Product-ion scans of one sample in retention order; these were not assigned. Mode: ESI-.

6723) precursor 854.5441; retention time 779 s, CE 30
S above 30% of base peak | 283.2640, 303.2328
M 10-30% | 259.2433, 302.8381
W below 10% | 60.0621, 99.1367, 103.0437, 168.0422, 190.0153, 190.1561, 224.0689, 303.2531, 508.3406, 569.4202, 651.3018, 717.6542

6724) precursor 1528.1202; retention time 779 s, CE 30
S above 30% of base peak | 281.2484
M 10-30% | 212.3284, 303.2333
W below 10% | 123.8165, 125.0559, 137.9488, 212.3156, 251.3916, 252.6573, 278.9134, 284.2679, 302.8217, 302.8389, 304.2364, 307.6472, 411.7639, 604.0439, 660.4807, 695.0098, 742.5314

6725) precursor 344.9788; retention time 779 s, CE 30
S above 30% of base peak | 62.0710, 280.9827, 302.8257
M 10-30% | 77.0483, 249.8606, 270.1395

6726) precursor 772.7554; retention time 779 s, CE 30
S above 30% of base peak | 211.8521, 281.2487, 282.2518, 302.8193, 302.8402, 720.3395, 769.4169
M 10-30% | 339.1686, 499.1789, 735.6740

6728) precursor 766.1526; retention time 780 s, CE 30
S above 30% of base peak | 283.2640, 303.2326
M 10-30% | 259.2428
W below 10% | 59.0127, 78.9579, 140.0108, 196.0371, 205.1957, 302.8313, 480.3091

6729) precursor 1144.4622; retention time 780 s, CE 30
S above 30% of base peak | 302.8238, 717.6816
M 10-30% | 134.8461, 142.0028, 153.9640, 473.8631, 572.9429, 650.4918, 717.7487, 721.4878, 834.7226

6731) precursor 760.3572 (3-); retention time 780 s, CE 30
S above 30% of base peak | 302.8322, 702.1993
M 10-30% | 159.5244, 184.7276, 185.3943, 200.9335, 270.5215, 377.1038, 377.4146, 378.5083, 630.0477, 648.6020, 659.5231, 729.4566, 1678.9509

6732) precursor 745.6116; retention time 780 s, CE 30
S above 30% of base peak | 255.2328, 281.2482, 282.2516, 283.2544
M 10-30% | 253.2172, 256.2362, 284.2584, 302.8376
W below 10% | 124.9388, 127.0278, 137.9535, 174.9710, 245.2464, 279.0255, 302.8151, 432.9330, 446.9073, 502.1976, 702.0992

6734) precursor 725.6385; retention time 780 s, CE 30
S above 30% of base peak | 302.8242, 302.8455, 336.2889, 702.3670
M 10-30% | 62.0795, 66.9973, 118.8421, 179.0244, 266.9899, 272.8497, 284.0695, 421.6858, 459.9999

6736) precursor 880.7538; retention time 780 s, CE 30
S above 30% of base peak | 283.2638, 302.8378, 303.2327, 309.2802, 329.2482
M 10-30% | 100.9470, 175.9090, 222.0279, 303.1079, 420.3050, 423.0705, 425.8813, 703.5202

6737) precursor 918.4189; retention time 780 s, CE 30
S above 30% of base peak | 70.0588, 109.0667, 142.9661, 247.9992, 259.2829, 291.2990, 302.8203, 302.8404, 315.7311, 369.4551, 377.4436, 589.1117, 627.0262, 641.1531, 702.8928, 770.7279

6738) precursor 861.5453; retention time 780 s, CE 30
S above 30% of base peak | 302.8275, 702.8719
M 10-30% | 62.0871, 71.8971, 151.0203, 164.8937, 260.7307, 355.0714, 382.1697, 410.1843, 752.0186

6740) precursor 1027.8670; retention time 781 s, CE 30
S above 30% of base peak | 302.8315
M 10-30% | 175.9225, 269.8531, 382.0700, 446.2960, 476.5724, 699.6035, 710.3937, 710.4556, 924.4456, 992.7246

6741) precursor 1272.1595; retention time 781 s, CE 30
S above 30% of base peak | 302.8301, 702.2340
M 10-30% | 87.9147, 165.8594, 252.0523, 302.9372, 457.3263, 489.5024, 625.7156, 675.3782, 701.9175, 1173.9841

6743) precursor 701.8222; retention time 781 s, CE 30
S above 30% of base peak | 76.8905, 152.9949, 281.2485, 283.2634, 302.8264, 321.7516, 326.8144, 356.1809

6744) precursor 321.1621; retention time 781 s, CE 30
S above 30% of base peak | 212.6223, 212.6359
M 10-30% | 61.3593, 70.4756, 73.2188, 78.4243, 95.1126, 98.8472, 113.3436, 127.7929, 158.2742, 196.3888, 214.6760, 282.7351, 302.8293

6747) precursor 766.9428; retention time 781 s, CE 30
S above 30% of base peak | 283.2641, 303.2326
M 10-30% | 259.2429
W below 10% | 59.0127, 78.9578, 140.0107, 196.0372, 205.1958, 214.9746, 260.2468, 284.2675, 304.2361, 462.3003, 480.3100

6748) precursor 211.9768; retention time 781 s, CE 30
S above 30% of base peak | 168.9884
M 10-30% | 50.2657, 51.8363, 59.0261, 74.3794, 80.1929, 83.2988, 107.4345, 120.9410, 127.2879, 170.6742, 172.6828, 206.3775

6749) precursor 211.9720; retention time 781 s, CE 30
S above 30% of base peak | 168.9885
M 10-30% | 51.9585, 76.9528, 135.0541, 202.0494

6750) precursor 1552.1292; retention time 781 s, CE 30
S above 30% of base peak | 283.2639, 303.2329
M 10-30% | 281.2485, 302.8209, 302.8449, 480.3080
W below 10% | 125.9321, 128.3681, 134.4554, 150.6912, 163.4703, 174.3672, 175.6836, 196.0378, 197.7724, 259.2423, 300.8279, 307.3060, 312.5328, 317.5957, 446.7315, 475.8943, 717.8488, 1120.2786

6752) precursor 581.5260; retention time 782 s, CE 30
S above 30% of base peak | 302.8264
M 10-30% | 51.5435, 56.5438, 61.7351, 62.0800, 62.1397, 62.7752, 72.6547, 86.3820, 86.8013, 120.6510, 122.6119

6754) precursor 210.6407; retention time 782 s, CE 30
S above 30% of base peak | 74.9103, 76.9866, 167.1068, 181.1497

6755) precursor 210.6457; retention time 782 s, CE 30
S above 30% of base peak | 55.8546, 63.4662, 83.3916, 83.7973, 92.9488, 117.7512, 167.1068, 196.0472

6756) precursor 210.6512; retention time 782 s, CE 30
S above 30% of base peak | 62.0646, 89.0801, 100.0477, 139.9871

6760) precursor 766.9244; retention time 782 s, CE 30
S above 30% of base peak | 283.2640, 303.2327
M 10-30% | 259.2430
W below 10% | 59.0127, 78.9578, 140.0107, 196.0372, 205.1954, 284.2671, 302.8339, 304.2360, 480.3106, 701.4758

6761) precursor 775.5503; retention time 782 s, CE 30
S above 30% of base peak | 281.2484, 302.8386
M 10-30% | 75.0780, 93.8793, 173.9082, 211.2132, 235.2459, 283.2642, 302.8177, 496.0995, 582.4554, 701.6346
W below 10% | 62.0720

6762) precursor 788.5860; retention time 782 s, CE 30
S above 30% of base peak | 152.9949, 281.2486, 283.2640
M 10-30% | 78.9579, 419.2567
W below 10% | 96.9686, 97.9037, 302.8296, 417.2402, 437.2670, 665.9008, 701.6268, 750.8352

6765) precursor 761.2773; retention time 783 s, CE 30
S above 30% of base peak | 302.8326, 701.7862
M 10-30% | 201.8873, 206.2215, 208.2028, 240.9314, 309.3073, 440.0459, 640.3531

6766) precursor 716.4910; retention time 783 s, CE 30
S above 30% of base peak | 253.2171, 281.2486, 283.2646
M 10-30% | 255.2327, 302.8261
W below 10% | 62.0579, 79.9821, 140.0111, 201.0387, 218.7556, 321.7362, 332.9016, 352.0125, 383.4502, 518.8917, 532.3256

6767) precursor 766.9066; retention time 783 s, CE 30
S above 30% of base peak | 283.2640, 303.2326
M 10-30% | 259.2430
W below 10% | 59.0126, 78.9578, 96.9684, 140.0109, 196.0373, 205.1956, 284.2679, 285.2221, 302.8274, 304.2360, 480.3085, 702.8058

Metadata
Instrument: Thermo Q Exactive HF-X Orbitrap
This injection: method: data-dependent MS2, negative mode; run type: pooled QC; chromatography: Reversed phase; Thermo Accucore C30 (150 x 2.1mm,2.6um); material: Hep3B Cells
Project: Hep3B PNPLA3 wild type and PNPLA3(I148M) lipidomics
